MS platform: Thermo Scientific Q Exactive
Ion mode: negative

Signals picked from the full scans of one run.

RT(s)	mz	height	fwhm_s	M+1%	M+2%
279	166.994	3.1e4	44	-	-
279	226.801	3.1e4	13	-	-
280	123.989	3.2e4	27	-	-
280	95.980	3.1e4	28	-	-
282	140.963	3.2e5	20	-	-
282	148.906	1.4e5	26	-	-
283	222.135	1.5e5	7	-	-
283	141.071	2.6e5	5	-	-
283	123.963	1.3e5	4	-	-
284	161.936	3.1e4	38	-	-
285	160.935	2.3e5	58	-	-
286	83.050	3.4e4	7	-	-
286	182.921	1.9e5	8	-	-
286	310.091	9.4e4	14	-	-
286	204.970	3.9e4	4	-	-
288	141.071	3.0e5	5	-	-
288	124.052	1.3e5	5	-	-
288	121.072	3.6e4	13	-	-
289	185.157	3.8e4	8	-	-
289	248.196	3.5e4	8	-	-
290	182.921	1.7e5	5	-	-
291	123.964	4.4e4	8	-	-
291	116.032	5.4e4	10	-	-
292	146.046	6.1e4	32	-	-
292	204.970	4.3e4	5	-	-
293	91.031	3.7e4	10	-	-
293	103.025	3.3e4	33	-	-
294	140.963	2.9e5	4	-	-
294	120.987	4.0e4	33	-	-
297	114.936	1.6e5	9	-	-
297	204.970	5.0e4	4	-	-
297	116.112	3.7e4	11	-	-
298	141.070	2.9e5	4	-	-
298	182.922	2.1e5	13	-	-
299	299.069	3.0e4	31	-	-
300	184.995	7.9e4	7	-	-
301	261.067	5.9e4	23	-	-
301	204.970	5.2e4	8	-	-
301	207.058	2.9e4	27	-	-
302	213.015	7.6e4	36	-	-
302	246.056	5.8e4	29	-	-
302	274.068	4.9e4	29	-	-
302	83.050	3.1e4	9	-	-
303	140.963	2.8e5	4	-	-
303	134.036	3.2e4	39	-	-
303	461.149	3.3e4	23	-	-
305	293.176	1.5e5	160	22	-
306	184.919	8.0e4	64	-	-
306	179.919	5.4e4	44	-	-
306	255.197	3.3e4	27	-	-
306	221.155	3.1e4	14	-	-
306	171.958	2.4e5	68	-	-
306	271.228	4.8e4	21	-	-
306	370.156	3.5e4	19	-	-
306	112.923	2.9e4	26	-	-
307	182.921	1.7e5	3	-	-
307	157.871	1.2e5	44	-	-
307	173.956	1.0e5	67	-	-
307	267.079	8.5e4	27	-	-
307	213.150	8.1e4	19	-	-
307	156.027	5.9e4	30	-	-
307	117.929	5.2e4	45	-	-
307	205.051	3.2e4	24	-	-
308	211.073	2.6e5	26	-	-
308	289.050	1.8e5	29	-	-
308	138.860	1.3e5	31	-	-
308	100.031	1.2e5	23	-	-
308	159.939	9.2e4	49	-	-
308	377.130	6.9e4	21	-	-
308	212.068	5.2e4	28	-	-
308	225.027	4.1e4	30	-	-
308	73.020	3.4e4	27	-	-
309	90.019	3.3e5	29	-	-
309	565.229	1.6e5	12	-	-
309	187.072	6.4e4	8	-	-
309	91.031	5.4e4	14	-	-
309	247.102	5.1e4	24	-	-
309	122.045	3.8e4	24	-	-
309	136.862	1.9e5	54	-	-
309	117.038	6.3e4	25	-	-
309	365.182	3.5e4	15	-	-
309	104.035	3.0e4	27	-	-
309	120.046	2.9e4	32	-	-
310	378.142	2.6e5	11	-	-
310	154.062	2.5e5	27	-	-
310	242.176	1.8e5	10	-	-
310	187.080	1.3e5	25	-	-
310	88.004	1.1e5	26	-	-
310	377.146	8.6e4	9	-	-
310	166.062	5.9e4	23	-	-
310	87.027	5.1e4	14	-	-
310	257.140	5.1e4	32	-	-
310	115.004	4.6e4	7	-	-
310	351.166	3.7e4	15	-	-
310	253.217	3.5e4	53	-	-
310	392.141	3.0e4	12	-	-
310	247.068	3.0e5	27	-	-
310	220.050	2.6e5	8	-	-
310	89.043	2.1e5	26	-	-
310	244.094	1.2e5	26	-	-
